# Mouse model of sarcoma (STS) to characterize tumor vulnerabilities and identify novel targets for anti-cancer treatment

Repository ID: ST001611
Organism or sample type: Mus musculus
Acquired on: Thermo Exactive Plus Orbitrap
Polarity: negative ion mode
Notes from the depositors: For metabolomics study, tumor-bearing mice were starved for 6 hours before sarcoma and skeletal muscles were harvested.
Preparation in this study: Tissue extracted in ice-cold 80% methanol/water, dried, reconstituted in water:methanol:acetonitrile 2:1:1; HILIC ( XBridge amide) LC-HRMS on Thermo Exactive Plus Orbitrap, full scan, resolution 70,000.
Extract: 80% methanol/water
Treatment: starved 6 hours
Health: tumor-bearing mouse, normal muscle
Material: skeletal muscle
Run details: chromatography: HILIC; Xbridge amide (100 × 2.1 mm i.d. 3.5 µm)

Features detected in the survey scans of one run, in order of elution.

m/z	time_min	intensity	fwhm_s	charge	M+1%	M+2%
356.281	1.81	2.3e5	7	1	22	-
165.041	1.81	2.1e5	9	-	-	-
283.203	1.81	2.0e5	7	-	-	-
194.989	1.81	1.7e5	7	-	-	-
477.245	1.81	1.4e5	6	-	-	-
451.229	1.81	1.3e5	6	-	-	-
95.952	1.81	1.1e5	6	-	-	-
243.196	1.81	9.2e4	5	-	-	-
315.255	1.81	8.2e4	7	-	-	-
475.228	1.81	5.7e4	3	-	-	-
315.233	1.81	5.3e4	13	-	-	-
382.239	1.81	5.3e4	7	-	-	-
311.201	1.81	4.8e4	7	-	-	-
295.264	1.83	3.3e5	9	1	17	-
122.976	1.83	2.9e5	6	-	-	-
164.978	1.83	2.7e5	7	-	-	-
233.191	1.83	2.6e5	7	1	16	-
213.056	1.83	2.2e5	7	-	-	-
461.291	1.83	1.4e5	7	-	-	-
179.071	1.83	1.3e5	6	-	-	-
223.029	1.83	1.3e5	9	-	-	-
293.191	1.83	1.2e5	8	-	-	-
355.228	1.83	1.1e5	7	-	-	-
453.157	1.83	1.1e5	6	-	-	-
309.207	1.83	1.0e5	12	-	-	-
354.265	1.83	9.2e4	7	-	-	-
141.092	1.83	8.3e4	6	-	-	-
773.536	1.83	8.1e4	7	-	-	-
265.108	1.83	7.7e4	6	-	-	-
171.096	1.83	7.3e4	7	-	-	-
117.046	1.83	7.2e4	7	-	-	-
317.249	1.83	6.8e4	7	-	-	-
695.314	1.83	6.7e4	5	-	-	-
385.166	1.83	6.1e4	7	-	-	-
330.265	1.83	4.8e4	6	-	-	-
240.994	1.83	4.7e4	6	-	-	-
281.093	1.83	4.6e4	6	-	-	-
153.092	1.83	4.1e4	6	-	-	-
177.092	1.83	3.3e4	5	-	-	-
94.981	1.85	3.5e5	11	-	-	-
413.291	1.85	3.4e5	6	1	31	-
151.040	1.85	3.1e5	8	-	-	-
133.992	1.85	2.9e5	5	-	-	-
437.291	1.85	2.5e5	6	-	-	-
119.017	1.85	1.9e5	28	-	-	-
164.035	1.85	1.5e5	5	-	-	-
178.054	1.85	1.3e5	4	-	-	-
136.017	1.85	1.1e5	5	-	-	-
438.302	1.85	1.1e5	7	-	-	-
253.145	1.85	9.5e4	6	-	-	-
156.060	1.85	9.0e4	6	-	-	-
424.286	1.85	8.5e4	6	-	-	-
76.970	1.85	8.3e4	9	-	-	-
159.103	1.85	7.8e4	11	-	-	-
309.222	1.85	7.5e4	6	-	-	-
198.071	1.85	6.7e4	6	-	-	-
439.305	1.85	6.5e4	4	-	-	-
220.098	1.85	5.8e4	4	-	-	-
173.075	1.85	5.7e4	4	-	-	-
344.281	1.85	5.4e4	5	-	-	-
255.102	1.85	5.3e4	6	-	-	-
120.045	1.85	4.5e4	4	-	-	-
284.261	1.85	4.5e4	5	-	-	-
109.029	1.85	3.6e4	6	-	-	-
197.118	1.85	3.3e4	5	-	-	-
163.076	1.85	1.9e4	7	-	-	-
128.035	1.85	1.7e4	13	-	-	-
298.275	1.87	2.6e5	6	1	24	-
117.071	1.87	2.5e5	5	-	-	-
135.045	1.87	2.1e5	13	-	-	-
164.021	1.87	1.9e5	7	-	-	-
421.143	1.87	1.6e5	5	1	12	-
405.229	1.87	1.6e5	4	-	-	-
384.312	1.87	1.3e5	20	-	-	-
261.222	1.87	9.8e4	11	1	18	-
199.134	1.87	8.5e4	8	-	-	-
395.296	1.87	7.9e4	6	-	-	-
512.269	1.87	7.2e4	6	-	-	-
185.118	1.87	6.8e4	9	-	-	-
149.061	1.87	6.6e4	17	-	-	-
409.236	1.87	4.5e4	5	-	-	-
70.817	1.87	3.9e4	8	-	-	-
214.145	1.87	3.6e4	7	-	-	-
327.218	1.87	3.1e4	6	-	-	-
225.113	1.87	2.8e4	13	-	-	-
242.176	1.89	3.0e5	6	1	13	-
599.321	1.89	2.5e5	6	1	34	-
188.072	1.89	2.1e5	8	-	-	-
524.299	1.89	1.8e5	5	-	-	-
136.892	1.89	1.5e5	32	-	-	-
159.060	1.89	1.4e5	10	-	-	-
595.290	1.89	1.2e5	5	1	34	-
597.305	1.89	9.4e4	5	-	-	-
568.269	1.89	9.0e4	5	-	-	-
522.284	1.89	7.9e4	5	-	-	-
230.965	1.89	7.6e4	10	-	-	-
174.056	1.89	6.7e4	8	-	-	-
329.234	1.89	6.5e4	5	-	-	-
341.095	1.89	5.8e4	7	-	-	-
157.087	1.89	5.1e4	14	-	-	-
223.181	1.89	3.6e4	6	-	-	-
232.962	1.89	3.2e4	7	-	-	-
183.103	1.89	3.1e4	19	-	-	-
301.167	1.89	3.0e4	6	-	-	-
127.076	1.89	2.5e4	14	-	-	-
291.210	1.89	2.1e4	10	-	-	-
230.997	1.91	2.9e5	7	-	-	-
117.019	1.91	2.1e5	19	-	-	-
189.004	1.91	1.8e5	13	-	-	-
171.103	1.91	1.8e5	12	-	-	-
204.067	1.91	1.2e5	10	-	-	-
129.019	1.91	1.0e5	5	-	-	-
148.040	1.91	8.3e4	21	-	-	-
134.865	1.91	6.9e4	10	-	-	-
321.093	1.91	6.6e4	8	-	-	-
236.093	1.91	6.5e4	6	-	-	-
75.009	1.91	6.5e4	21	-	-	-
112.988	1.91	6.3e4	8	-	-	-
161.009	1.91	5.3e4	19	-	-	-
229.145	1.91	4.2e4	10	-	-	-
199.098	1.91	3.9e4	10	-	-	-
136.863	1.91	3.6e4	10	-	-	-
297.098	1.91	3.1e4	10	-	-	-
232.976	1.91	3.1e4	10	-	-	-
200.129	1.91	2.9e4	5	-	-	-
145.087	1.91	2.9e4	6	-	-	-
132.900	1.91	2.8e4	16	-	-	-
261.007	1.91	2.6e4	7	-	-	-
365.233	1.91	2.1e4	11	-	-	-
136.040	1.91	2.0e4	12	-	-	-
216.981	1.91	1.9e4	5	-	-	-
115.076	1.93	3.3e5	10	1	7	-
197.808	1.93	2.8e5	10	-	-	-
162.839	1.93	1.8e5	18	-	-	-
227.129	1.93	1.5e5	7	1	15	-
199.805	1.93	1.4e5	8	-	-	-
132.868	1.93	1.2e5	11	-	-	-
165.056	1.93	9.3e4	16	-	-	-
125.900	1.93	8.2e4	12	-	-	-
112.923	1.93	8.2e4	10	-	-	-
202.109	1.93	8.1e4	7	-	-	-
128.901	1.93	8.1e4	10	-	-	-
215.129	1.93	7.2e4	8	-	-	-
173.118	1.93	6.9e4	19	-	-	-
116.972	1.93	6.8e4	23	-	-	-
98.025	1.93	5.4e4	23	-	-	-
168.914	1.93	5.4e4	18	-	-	-
206.082	1.93	5.2e4	8	-	-	-
231.078	1.93	4.6e4	10	-	-	-
96.970	1.93	4.5e4	18	-	-	-
286.003	1.93	4.4e4	6	-	-	-
179.035	1.93	4.1e4	7	-	-	-
134.971	1.93	4.0e4	8	-	-	-
114.056	1.93	3.9e4	31	-	-	-
268.156	1.93	3.8e4	5	-	-	-
201.802	1.93	3.0e4	7	-	-	-
256.135	1.93	3.0e4	6	-	-	-
228.161	1.93	2.9e4	8	-	-	-
220.971	1.93	2.9e4	23	-	-	-
239.033	1.93	2.8e4	8	-	-	-
155.866	1.93	2.6e4	11	-	-	-
163.040	1.93	2.5e4	10	-	-	-
228.043	1.93	2.5e4	12	-	-	-
137.892	1.93	2.4e4	11	-	-	-
252.088	1.93	2.3e4	10	-	-	-
78.959	1.93	2.2e4	14	-	-	-
236.992	1.93	1.9e4	7	-	-	-
132.049	1.93	1.8e4	8	-	-	-
407.281	1.93	1.7e4	5	-	-	-
123.902	1.95	2.6e5	13	-	-	-
195.811	1.95	2.1e5	10	-	-	-
176.981	1.95	2.0e5	10	1	14	46
192.959	1.95	2.0e5	10	-	-	-
160.842	1.95	1.9e5	18	-	-	-
101.061	1.95	1.9e5	24	-	-	-
145.051	1.95	1.7e5	8	-	-	-
174.993	1.95	1.7e5	8	-	-	-
172.098	1.95	1.6e5	8	-	-	-
159.015	1.95	1.5e5	8	-	-	-
110.926	1.95	1.0e5	11	-	-	-
150.948	1.95	6.3e4	8	-	-	-
194.956	1.95	6.1e4	11	-	-	-
189.008	1.95	5.4e4	7	-	-	-
154.934	1.95	5.0e4	10	-	-	-
127.897	1.95	4.6e4	10	-	-	-
170.911	1.95	3.5e4	7	-	-	-
99.006	1.95	2.9e4	14	-	-	-
169.834	1.95	2.9e4	8	-	-	-
108.996	1.95	2.8e4	8	-	-	-
190.055	1.95	2.7e4	20	-	-	-
171.947	1.95	2.4e4	7	-	-	-
220.996	1.95	2.3e4	7	-	-	-
146.970	1.97	1.3e5	10	-	-	-
74.025	1.97	8.1e4	10	-	-	-
162.843	1.97	7.1e4	17	-	-	-
152.937	1.97	6.7e4	18	-	-	-
148.968	1.97	6.3e4	7	-	-	-
164.836	1.97	5.2e4	17	-	-	-
162.948	1.97	4.9e4	7	-	-	-
174.839	1.97	3.7e4	8	-	-	-
285.021	1.97	3.5e4	16	-	-	-
252.980	1.97	3.5e4	16	-	-	-
286.960	1.97	2.8e4	6	-	-	-
186.993	1.97	2.6e4	6	-	-	-
143.071	1.97	2.4e4	18	-	-	-
268.031	1.97	2.3e4	7	-	-	-
136.968	1.97	2.3e4	6	-	-	-
465.324	1.97	1.9e4	12	-	-	-
140.919	1.97	1.6e4	7	-	-	-
173.013	1.97	1.6e4	12	-	-	-
180.959	1.97	1.3e4	5	-	-	-
131.071	1.99	2.2e5	16	1	8	-
159.905	1.99	1.9e5	17	-	-	-
247.014	1.99	1.3e5	8	-	-	-
171.015	1.99	1.3e5	8	-	-	-
171.028	1.99	1.1e5	17	-	-	-
231.036	1.99	1.1e5	8	-	-	-
119.947	1.99	8.2e4	17	-	-	-
186.925	1.99	7.0e4	7	-	-	-
164.840	1.99	6.0e4	11	-	-	-
222.969	1.99	5.5e4	15	-	-	-
206.992	1.99	5.2e4	8	-	-	-
212.939	1.99	4.9e4	15	-	-	-
153.869	1.99	3.6e4	11	-	-	-
250.996	1.99	3.6e4	10	-	-	-
121.944	1.99	3.5e4	16	-	-	-
237.961	1.99	3.1e4	10	-	-	-
261.134	1.99	3.0e4	10	-	-	-
166.836	1.99	2.9e4	8	-	-	-
172.842	1.99	2.3e4	5	-	-	-
261.047	1.99	2.3e4	6	-	-	-
198.908	1.99	2.2e4	5	-	-	-
164.964	1.99	2.1e4	7	-	-	-
224.966	1.99	2.1e4	7	-	-	-
263.935	1.99	2.0e4	6	-	-	-
161.903	1.99	1.6e4	6	-	-	-
96.009	1.99	1.3e4	7	-	-	-
117.056	2.01	2.9e5	13	-	-	-
158.082	2.01	1.1e5	23	-	-	-
130.087	2.01	8.1e4	33	-	-	-
259.941	2.01	7.6e4	16	-	-	-
171.889	2.01	6.8e4	11	-	-	-
261.938	2.01	5.9e4	16	-	-	-
280.265	2.01	4.8e4	10	-	-	-
237.002	2.01	4.7e4	16	-	-	-
173.886	2.01	4.2e4	10	-	-	-
89.013	2.01	3.9e4	17	-	-	-
188.093	2.01	3.6e4	10	-	-	-
168.022	2.01	2.3e4	18	-	-	-
215.010	2.01	2.1e4	29	-	-	-
243.968	2.01	1.8e4	9	-	-	-
146.983	2.03	1.3e5	18	-	-	-
88.997	2.03	6.6e4	6	-	-	-
148.980	2.03	4.3e4	16	-	-	-
415.307	2.05	1.8e5	13	1	25	-
223.977	2.05	9.2e4	16	-	-	-
340.286	2.05	6.7e4	12	1	24	-
201.038	2.05	6.6e4	17	-	-	-
116.072	2.05	5.0e4	35	-	-	-
125.900	2.05	4.9e4	5	-	-	-
385.316	2.05	3.0e4	19	-	-	-
225.973	2.05	2.3e4	10	-	-	-
388.307	2.05	2.1e4	9	-	-	-
262.784	2.05	2.0e4	12	-	-	-
283.248	2.07	6.2e4	23	-	-	-
152.884	2.07	3.4e4	17	-	-	-
360.268	2.07	3.2e4	16	-	-	-
367.244	2.07	2.7e4	9	-	-	-
283.285	2.07	2.4e4	16	-	-	-
277.156	2.07	2.3e4	27	-	-	-
202.828	2.07	2.1e4	12	-	-	-
316.241	2.07	2.0e4	7	-	-	-
136.878	2.09	8.3e4	14	-	-	-
365.247	2.09	7.5e4	10	-	-	-
301.254	2.09	7.0e4	13	1	24	-
391.263	2.09	4.6e4	13	-	-	-
145.014	2.09	3.9e4	16	-	-	-
150.887	2.09	3.1e4	20	-	-	-
270.798	2.09	1.6e4	11	-	-	-
362.265	2.09	8.2e3	9	-	-	-
205.035	2.11	1.4e5	14	-	-	-
178.000	2.11	5.9e4	17	-	-	-
319.241	2.11	3.8e4	17	-	-	-
94.030	2.11	3.0e4	20	-	-	-
95.025	2.11	2.8e4	23	-	-	-
204.825	2.11	2.2e4	14	-	-	-
135.990	2.11	2.2e4	27	-	-	-
266.804	2.11	1.8e4	10	-	-	-
260.787	2.11	1.4e4	10	-	-	-
206.822	2.11	8.9e3	10	-	-	-
236.005	2.11	8.7e3	7	-	-	-
137.036	2.13	2.0e5	7	-	-	-
173.009	2.13	2.0e5	15	1	8	-
80.917	2.13	1.9e5	18	-	-	-
208.986	2.13	1.8e5	12	1	9	31
184.944	2.13	8.5e4	18	-	-	-
198.925	2.13	8.3e4	18	-	-	-
112.988	2.13	7.9e4	10	-	-	-
298.990	2.13	7.6e4	15	-	-	-
210.942	2.13	5.9e4	16	-	-	-
200.922	2.13	5.0e4	18	-	-	-
263.041	2.13	2.6e4	12	-	-	-
118.059	2.13	2.5e4	11	-	-	-
124.988	2.13	1.8e4	9	-	-	-
264.781	2.13	1.8e4	6	-	-	-
286.273	2.13	1.6e4	13	-	-	-
187.042	2.15	3.1e5	19	-	-	-
148.864	2.15	1.4e5	12	-	-	-
182.947	2.15	1.3e5	18	-	-	-
219.107	2.15	8.2e4	32	-	-	-
186.046	2.15	7.1e4	26	1	10	-
138.875	2.15	7.0e4	16	-	-	-
134.884	2.15	6.9e4	16	-	-	-
88.041	2.15	6.7e4	34	-	-	-
125.900	2.15	5.4e4	9	-	-	-
175.025	2.15	3.2e4	14	-	-	-
223.997	2.15	3.2e4	18	-	-	-
134.061	2.15	3.1e4	22	-	-	-
222.077	2.15	2.3e4	17	-	-	-
226.969	2.15	1.9e4	11	-	-	-
182.937	2.15	1.8e4	9	-	-	-
150.860	2.15	1.7e4	9	-	-	-
393.260	2.15	1.4e4	10	-	-	-
261.055	2.15	8.6e3	19	-	-	-
267.081	2.17	2.5e4	11	-	-	-
206.046	2.17	2.0e4	12	-	-	-
243.171	2.17	1.3e4	19	-	-	-
78.919	2.19	2.0e5	23	-	-	-
326.307	2.19	9.2e4	12	1	19	-
227.104	2.19	3.1e4	19	-	-	-
113.024	2.19	2.7e4	26	-	-	-
308.078	2.19	1.6e4	7	-	-	-
321.238	2.19	1.5e4	16	-	-	-
327.135	2.19	1.4e4	15	-	-	-
83.014	2.19	1.3e4	14	-	-	-
283.083	2.21	3.1e5	26	1	14	-
137.036	2.21	2.3e5	5	-	-	-
181.051	2.21	1.3e5	38	1	13	-
187.098	2.21	1.2e5	20	-	-	-
433.317	2.21	4.1e4	17	1	40	-
268.801	2.21	2.6e4	15	-	-	-
140.872	2.21	2.5e4	15	-	-	-
99.045	2.21	2.4e4	12	-	-	-
420.349	2.21	2.4e4	10	-	-	-
373.296	2.21	2.3e4	12	-	-	-
222.011	2.21	2.1e4	7	-	-	-
121.041	2.21	2.0e4	9	-	-	-
188.045	2.21	1.9e4	16	-	-	-
256.077	2.21	1.7e4	22	-	-	-
191.020	2.21	1.6e4	12	-	-	-
172.062	2.21	1.6e4	9	-	-	-
461.088	2.21	1.5e4	19	-	-	-
311.286	2.21	1.5e4	12	-	-	-
188.035	2.21	1.4e4	12	-	-	-
304.229	2.21	1.4e4	22	-	-	-
96.922	2.23	1.2e5	23	-	-	-
372.312	2.23	3.4e4	17	-	-	-
176.039	2.23	1.7e4	10	-	-	-
234.158	2.23	1.2e4	11	-	-	-
134.897	2.23	8.5e3	15	-	-	-
399.312	2.25	1.4e4	5	-	-	-
295.113	2.25	1.3e4	12	-	-	-
137.036	2.27	2.4e5	22	1	9	-
293.034	2.27	1.3e5	19	1	6	-
416.338	2.27	6.6e4	11	-	-	-
483.380	2.27	4.6e4	10	-	-	-
409.273	2.27	4.0e4	19	1	17	31
228.000	2.27	3.3e4	20	-	-	-
335.296	2.27	2.7e4	11	-	-	-
185.155	2.27	1.9e4	11	-	-	-
263.059	2.27	1.8e4	15	-	-	-
73.029	2.29	3.4e5	6	-	-	-
459.336	2.29	4.8e4	9	1	18	28
368.317	2.29	3.7e4	7	-	-	-
423.327	2.29	3.5e4	10	-	-	-
125.900	2.29	2.8e4	11	-	-	-
228.205	2.29	2.0e4	6	-	-	-
766.381	2.29	1.9e4	6	-	-	-
188.101	2.29	1.7e4	10	-	-	-
739.350	2.29	1.3e4	7	-	-	-
313.079	2.29	1.2e4	7	-	-	-
117.056	2.31	3.3e5	17	-	-	-
165.041	2.31	2.1e4	9	-	-	-
297.280	2.34	1.4e5	11	1	22	-
323.296	2.34	6.1e4	7	-	-	-
461.349	2.34	5.6e4	6	-	-	-
172.143	2.34	2.8e4	10	-	-	-
142.051	2.34	1.5e4	27	-	-	-
393.278	2.36	3.1e5	10	1	22	27
70.946	2.36	5.2e4	11	-	-	-
108.902	2.36	4.7e4	6	-	-	-
140.976	2.36	4.4e4	10	-	-	-
72.943	2.36	4.1e4	12	-	-	-
142.973	2.36	3.8e4	9	-	-	-
195.976	2.36	2.2e4	4	-	-	-
191.108	2.36	1.9e4	18	-	-	-
437.304	2.38	2.0e5	9	1	24	34
269.067	2.38	1.2e5	32	-	-	-
144.067	2.38	6.2e4	17	-	-	-
254.080	2.38	5.7e4	31	-	-	-
